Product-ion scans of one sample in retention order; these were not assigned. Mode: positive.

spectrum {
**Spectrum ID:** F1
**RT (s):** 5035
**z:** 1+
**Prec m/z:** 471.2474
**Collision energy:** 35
| mz | relative abundance |
| :-: | :-: |
| 177.038 | 32 |
| 194.785 | 58 |
| 207.970 | 23 |
| 217.918 | 349 |
| 237.210 | 24 |
| 261.895 | 52 |
| 275.846 | 20 |
| 397.324 | 21 |
| 411.297 | 26 |
| 415.105 | 30 |
| 427.442 | 36 |
| 430.195 | 999 |
| 442.096 | 50 |
| 447.820 | 206 |
| 452.299 | 66 |
| 453.301 | 107 |
| 456.086 | 28 |
}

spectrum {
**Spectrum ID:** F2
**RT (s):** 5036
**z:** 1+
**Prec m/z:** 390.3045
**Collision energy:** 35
| mz | relative abundance |
| :-: | :-: |
| 341.300 | 999 |
| 359.240 | 53 |
| 372.279 | 51 |
| 373.262 | 34 |
}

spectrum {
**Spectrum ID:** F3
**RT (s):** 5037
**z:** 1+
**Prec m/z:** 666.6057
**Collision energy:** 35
| mz | relative abundance |
| :-: | :-: |
| 360.386 | 212 |
| 502.138 | 193 |
| 529.942 | 229 |
| 568.031 | 139 |
| 575.380 | 302 |
| 577.396 | 266 |
| 604.512 | 341 |
| 606.369 | 247 |
| 620.201 | 193 |
| 624.840 | 390 |
| 630.429 | 284 |
| 631.395 | 266 |
| 648.668 | 999 |
}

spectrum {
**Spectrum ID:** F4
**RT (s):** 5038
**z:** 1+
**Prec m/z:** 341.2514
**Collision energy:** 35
| mz | relative abundance |
| :-: | :-: |
| 247.296 | 27 |
| 307.262 | 65 |
| 325.330 | 999 |
}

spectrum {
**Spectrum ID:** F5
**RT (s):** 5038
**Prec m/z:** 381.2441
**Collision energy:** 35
| mz | relative abundance |
| :-: | :-: |
| 321.299 | 31 |
| 339.801 | 61 |
| 353.115 | 25 |
| 363.253 | 999 |
| 364.012 | 33 |
| 371.833 | 29 |
}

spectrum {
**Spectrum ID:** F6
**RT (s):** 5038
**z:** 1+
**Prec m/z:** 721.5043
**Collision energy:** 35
| mz | relative abundance |
| :-: | :-: |
| 387.370 | 188 |
| 533.190 | 233 |
| 649.193 | 189 |
| 653.442 | 253 |
| 661.586 | 362 |
| 680.157 | 275 |
| 685.450 | 232 |
| 688.802 | 638 |
| 690.468 | 167 |
| 703.352 | 487 |
| 704.171 | 999 |
}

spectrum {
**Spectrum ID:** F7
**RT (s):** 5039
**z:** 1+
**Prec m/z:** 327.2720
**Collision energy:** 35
| mz | relative abundance |
| :-: | :-: |
| 110.985 | 25 |
| 129.096 | 26 |
| 143.065 | 34 |
| 144.069 | 28 |
| 155.133 | 24 |
| 213.215 | 51 |
| 214.138 | 33 |
| 249.195 | 37 |
| 250.171 | 36 |
| 254.294 | 24 |
| 282.318 | 44 |
| 291.243 | 22 |
| 292.365 | 21 |
| 299.272 | 49 |
| 300.258 | 50 |
| 309.273 | 346 |
| 310.326 | 999 |
}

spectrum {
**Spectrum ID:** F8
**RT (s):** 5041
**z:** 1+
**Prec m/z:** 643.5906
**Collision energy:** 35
| mz | relative abundance |
| :-: | :-: |
| 311.263 | 285 |
| 335.356 | 357 |
| 353.055 | 331 |
| 416.697 | 308 |
| 424.386 | 214 |
| 436.431 | 547 |
| 459.307 | 337 |
| 467.419 | 211 |
| 553.546 | 187 |
| 583.133 | 282 |
| 597.897 | 332 |
| 598.525 | 356 |
| 602.108 | 425 |
| 607.268 | 260 |
| 609.130 | 235 |
| 610.244 | 263 |
| 619.549 | 404 |
| 622.918 | 361 |
| 625.667 | 999 |
}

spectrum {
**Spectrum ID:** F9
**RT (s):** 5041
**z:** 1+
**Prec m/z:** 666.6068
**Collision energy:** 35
| mz | relative abundance |
| :-: | :-: |
| 269.098 | 220 |
| 293.332 | 268 |
| 543.505 | 175 |
| 580.600 | 333 |
| 592.523 | 197 |
| 603.784 | 308 |
| 608.273 | 265 |
| 630.768 | 371 |
| 642.777 | 288 |
| 643.796 | 332 |
| 648.063 | 796 |
| 648.887 | 220 |
| 649.690 | 527 |
| 657.333 | 999 |
}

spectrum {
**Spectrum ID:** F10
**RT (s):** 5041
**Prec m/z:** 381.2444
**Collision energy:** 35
| mz | relative abundance |
| :-: | :-: |
| 277.172 | 36 |
| 293.289 | 27 |
| 321.350 | 23 |
| 335.203 | 60 |
| 337.215 | 20 |
| 339.941 | 87 |
| 357.786 | 39 |
| 363.207 | 999 |
| 366.776 | 20 |
}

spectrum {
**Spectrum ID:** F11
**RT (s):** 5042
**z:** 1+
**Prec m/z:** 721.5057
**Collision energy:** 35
| mz | relative abundance |
| :-: | :-: |
| 371.297 | 315 |
| 390.214 | 387 |
| 398.742 | 339 |
| 433.201 | 291 |
| 457.232 | 340 |
| 465.457 | 390 |
| 480.568 | 365 |
| 503.437 | 194 |
| 524.725 | 241 |
| 588.746 | 539 |
| 594.727 | 290 |
| 622.955 | 266 |
| 633.555 | 216 |
| 634.299 | 539 |
| 661.165 | 217 |
| 675.046 | 241 |
| 677.509 | 341 |
| 691.383 | 487 |
| 693.279 | 390 |
| 702.851 | 999 |
| 703.720 | 440 |
}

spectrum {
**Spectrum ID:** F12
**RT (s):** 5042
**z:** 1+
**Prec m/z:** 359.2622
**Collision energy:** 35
| mz | relative abundance |
| :-: | :-: |
| 133.007 | 42 |
| 251.193 | 97 |
| 263.003 | 21 |
| 265.238 | 131 |
| 286.966 | 22 |
| 288.051 | 20 |
| 300.174 | 25 |
| 303.370 | 35 |
| 313.204 | 25 |
| 317.201 | 22 |
| 331.175 | 36 |
| 341.324 | 999 |
}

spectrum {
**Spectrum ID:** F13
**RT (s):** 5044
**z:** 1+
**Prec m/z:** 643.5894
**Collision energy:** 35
| mz | relative abundance |
| :-: | :-: |
| 227.099 | 319 |
| 303.253 | 409 |
| 355.004 | 292 |
| 356.202 | 378 |
| 377.111 | 319 |
| 391.200 | 526 |
| 405.135 | 377 |
| 407.923 | 410 |
| 425.256 | 379 |
| 483.352 | 496 |
| 515.445 | 349 |
| 538.793 | 496 |
| 553.677 | 408 |
| 560.504 | 468 |
| 597.876 | 466 |
| 607.529 | 349 |
| 608.188 | 900 |
| 611.965 | 734 |
| 613.646 | 999 |
| 625.414 | 815 |
| 626.284 | 817 |
| 627.617 | 523 |
}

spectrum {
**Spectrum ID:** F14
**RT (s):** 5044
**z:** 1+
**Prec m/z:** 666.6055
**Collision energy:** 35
| mz | relative abundance |
| :-: | :-: |
| 280.328 | 341 |
| 340.986 | 370 |
| 348.366 | 311 |
| 371.431 | 570 |
| 473.672 | 340 |
| 487.381 | 857 |
| 562.510 | 283 |
| 581.309 | 258 |
| 591.477 | 205 |
| 617.659 | 457 |
| 620.559 | 312 |
| 622.479 | 623 |
| 630.482 | 999 |
| 633.465 | 340 |
| 648.913 | 312 |
| 649.844 | 631 |
}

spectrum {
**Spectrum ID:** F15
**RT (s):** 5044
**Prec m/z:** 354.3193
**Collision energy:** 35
| mz | relative abundance |
| :-: | :-: |
| 295.241 | 64 |
| 313.297 | 999 |
| 331.048 | 534 |
| 336.303 | 100 |
}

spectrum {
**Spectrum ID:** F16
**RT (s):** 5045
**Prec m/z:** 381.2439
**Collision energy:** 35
| mz | relative abundance |
| :-: | :-: |
| 309.342 | 21 |
| 325.159 | 22 |
| 335.361 | 36 |
| 340.017 | 54 |
| 360.857 | 21 |
| 363.325 | 999 |
}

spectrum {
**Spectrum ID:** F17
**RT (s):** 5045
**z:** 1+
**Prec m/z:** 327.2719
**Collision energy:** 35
| mz | relative abundance |
| :-: | :-: |
| 97.040 | 25 |
| 129.016 | 64 |
| 143.092 | 22 |
| 155.054 | 28 |
| 213.133 | 33 |
| 214.087 | 35 |
| 227.273 | 53 |
| 228.084 | 37 |
| 250.258 | 52 |
| 282.250 | 56 |
| 291.301 | 43 |
| 299.340 | 24 |
| 309.339 | 317 |
| 310.233 | 999 |
| 311.193 | 48 |
}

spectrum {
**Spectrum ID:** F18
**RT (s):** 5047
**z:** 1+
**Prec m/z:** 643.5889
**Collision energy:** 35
| mz | relative abundance |
| :-: | :-: |
| 298.048 | 188 |
| 372.011 | 175 |
| 385.788 | 189 |
| 397.230 | 138 |
| 415.334 | 285 |
| 439.205 | 147 |
| 451.780 | 175 |
| 464.309 | 189 |
| 500.539 | 161 |
| 524.482 | 339 |
| 530.935 | 216 |
| 544.380 | 174 |
| 545.481 | 232 |
| 589.818 | 304 |
| 599.655 | 205 |
| 604.717 | 243 |
| 607.210 | 324 |
| 612.269 | 285 |
| 615.103 | 257 |
| 622.300 | 198 |
| 625.496 | 999 |
| 626.909 | 288 |
}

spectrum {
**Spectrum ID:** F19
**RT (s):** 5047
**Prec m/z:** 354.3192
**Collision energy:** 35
| mz | relative abundance |
| :-: | :-: |
| 128.985 | 23 |
| 295.206 | 50 |
| 313.231 | 999 |
| 326.355 | 157 |
| 331.117 | 540 |
| 336.350 | 128 |
}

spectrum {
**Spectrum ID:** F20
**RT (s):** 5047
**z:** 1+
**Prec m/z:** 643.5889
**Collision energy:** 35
| mz | relative abundance |
| :-: | :-: |
| 283.772 | 121 |
| 396.902 | 156 |
| 410.490 | 245 |
| 433.242 | 142 |
| 443.071 | 113 |
| 460.166 | 131 |
| 527.109 | 164 |
| 537.052 | 219 |
| 546.377 | 174 |
| 553.658 | 142 |
| 575.648 | 142 |
| 584.786 | 163 |
| 595.468 | 175 |
| 603.483 | 153 |
| 608.667 | 121 |
| 612.761 | 108 |
| 625.961 | 108 |
| 626.713 | 999 |
| 627.528 | 127 |
| 635.177 | 131 |
}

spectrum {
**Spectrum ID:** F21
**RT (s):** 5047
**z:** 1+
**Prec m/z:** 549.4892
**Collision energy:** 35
| mz | relative abundance |
| :-: | :-: |
| 237.210 | 211 |
| 239.069 | 157 |
| 259.743 | 72 |
| 309.690 | 146 |
| 311.310 | 137 |
| 313.032 | 200 |
| 330.410 | 60 |
| 345.217 | 55 |
| 405.357 | 127 |
| 429.477 | 40 |
| 449.253 | 70 |
| 455.306 | 55 |
| 482.772 | 51 |
| 504.200 | 72 |
| 508.119 | 67 |
| 512.947 | 76 |
| 518.858 | 60 |
| 521.318 | 43 |
| 531.193 | 999 |
| 532.411 | 57 |
| 533.082 | 67 |
| 540.347 | 88 |
}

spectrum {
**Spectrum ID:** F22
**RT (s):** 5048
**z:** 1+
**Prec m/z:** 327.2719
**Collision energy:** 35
| mz | relative abundance |
| :-: | :-: |
| 128.997 | 43 |
| 129.953 | 31 |
| 141.085 | 20 |
| 142.967 | 42 |
| 156.092 | 23 |
| 213.217 | 73 |
| 214.198 | 29 |
| 227.219 | 32 |
| 228.138 | 41 |
| 249.310 | 67 |
| 287.010 | 36 |
| 292.232 | 22 |
| 297.322 | 45 |
| 309.368 | 370 |
| 310.297 | 999 |
| 311.230 | 48 |
}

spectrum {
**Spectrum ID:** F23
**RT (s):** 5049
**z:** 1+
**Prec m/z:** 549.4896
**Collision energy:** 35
| mz | relative abundance |
| :-: | :-: |
| 239.147 | 547 |
| 274.781 | 248 |
| 309.261 | 385 |
| 313.209 | 564 |
| 359.134 | 171 |
| 367.193 | 226 |
| 370.181 | 279 |
| 383.896 | 150 |
| 416.020 | 139 |
| 429.114 | 171 |
| 451.018 | 129 |
| 453.532 | 128 |
| 470.483 | 139 |
| 489.042 | 139 |
| 493.725 | 128 |
| 503.255 | 455 |
| 504.489 | 139 |
| 513.929 | 139 |
| 519.861 | 258 |
| 531.360 | 999 |
| 532.053 | 215 |
| 540.610 | 291 |
}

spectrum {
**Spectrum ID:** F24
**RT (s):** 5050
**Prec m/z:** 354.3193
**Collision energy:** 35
| mz | relative abundance |
| :-: | :-: |
| 129.080 | 23 |
| 295.218 | 64 |
| 313.226 | 999 |
| 331.092 | 511 |
| 336.292 | 128 |
}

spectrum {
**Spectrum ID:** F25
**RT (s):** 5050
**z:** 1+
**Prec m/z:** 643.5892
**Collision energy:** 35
| mz | relative abundance |
| :-: | :-: |
| 232.747 | 169 |
| 312.360 | 248 |
| 438.503 | 130 |
| 504.598 | 367 |
| 514.197 | 129 |
| 523.190 | 129 |
| 546.566 | 375 |
| 560.058 | 142 |
| 572.424 | 328 |
| 584.347 | 208 |
| 588.370 | 194 |
| 598.107 | 566 |
| 608.835 | 142 |
| 621.236 | 404 |
| 625.996 | 999 |
| 626.636 | 470 |
| 627.242 | 182 |
| 636.382 | 314 |
| 643.593 | 493 |
}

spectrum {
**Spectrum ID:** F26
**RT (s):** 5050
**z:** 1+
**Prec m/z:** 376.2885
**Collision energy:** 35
| mz | relative abundance |
| :-: | :-: |
| 135.070 | 50 |
| 149.167 | 88 |
| 194.222 | 94 |
| 213.129 | 100 |
| 249.216 | 119 |
| 270.065 | 120 |
| 276.953 | 75 |
| 291.212 | 113 |
| 307.139 | 113 |
| 317.760 | 156 |
| 327.335 | 603 |
| 334.718 | 75 |
| 341.150 | 507 |
| 345.269 | 88 |
| 348.278 | 101 |
| 355.748 | 75 |
| 357.352 | 56 |
| 358.323 | 999 |
| 359.184 | 214 |
| 364.679 | 76 |
| 365.797 | 113 |
| 368.136 | 119 |
}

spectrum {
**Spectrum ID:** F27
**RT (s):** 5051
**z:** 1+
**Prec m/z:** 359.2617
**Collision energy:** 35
| mz | relative abundance |
| :-: | :-: |
| 105.976 | 22 |
| 121.152 | 28 |
| 191.149 | 21 |
| 255.173 | 33 |
| 261.185 | 37 |
| 285.097 | 72 |
| 313.352 | 41 |
| 314.357 | 36 |
| 323.386 | 65 |
| 331.252 | 30 |
| 341.305 | 999 |
}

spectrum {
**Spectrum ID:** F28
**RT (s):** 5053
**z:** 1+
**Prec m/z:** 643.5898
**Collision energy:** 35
| mz | relative abundance |
| :-: | :-: |
| 276.741 | 232 |
| 294.154 | 173 |
| 309.117 | 275 |
| 314.110 | 173 |
| 380.215 | 317 |
| 419.358 | 217 |
| 426.459 | 387 |
| 546.439 | 437 |
| 559.436 | 143 |
| 585.040 | 158 |
| 595.429 | 389 |
| 598.221 | 449 |
| 622.656 | 202 |
| 625.150 | 129 |
| 626.583 | 999 |
| 627.471 | 202 |
}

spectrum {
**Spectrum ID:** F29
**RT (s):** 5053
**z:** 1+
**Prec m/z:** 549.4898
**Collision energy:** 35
| mz | relative abundance |
| :-: | :-: |
| 239.203 | 342 |
| 250.981 | 113 |
| 293.162 | 131 |
| 298.358 | 261 |
| 361.356 | 235 |
| 371.423 | 123 |
| 373.369 | 113 |
| 392.656 | 149 |
| 431.464 | 131 |
| 462.651 | 203 |
| 480.885 | 184 |
| 490.420 | 123 |
| 504.192 | 122 |
| 509.434 | 123 |
| 514.402 | 131 |
| 519.261 | 131 |
| 525.920 | 122 |
| 530.730 | 604 |
| 531.460 | 999 |
| 534.959 | 158 |
| 539.777 | 132 |
| 540.463 | 379 |
}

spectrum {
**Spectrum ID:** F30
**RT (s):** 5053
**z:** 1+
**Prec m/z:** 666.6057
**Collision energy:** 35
| mz | relative abundance |
| :-: | :-: |
| 197.024 | 308 |
| 278.912 | 184 |
| 309.230 | 230 |
| 313.327 | 152 |
| 337.206 | 214 |
| 389.271 | 262 |
| 401.379 | 152 |
| 500.813 | 199 |
| 592.533 | 355 |
| 607.020 | 577 |
| 607.703 | 277 |
| 613.693 | 152 |
| 621.150 | 260 |
| 623.714 | 152 |
| 625.947 | 230 |
| 628.840 | 356 |
| 643.813 | 184 |
| 648.774 | 999 |
| 649.435 | 813 |
| 651.698 | 199 |
| 658.587 | 121 |
}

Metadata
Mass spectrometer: LTQ-FT (Thermo Fisher Scientific)
This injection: blank or medium control
Data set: LC-MS analysis of parsley
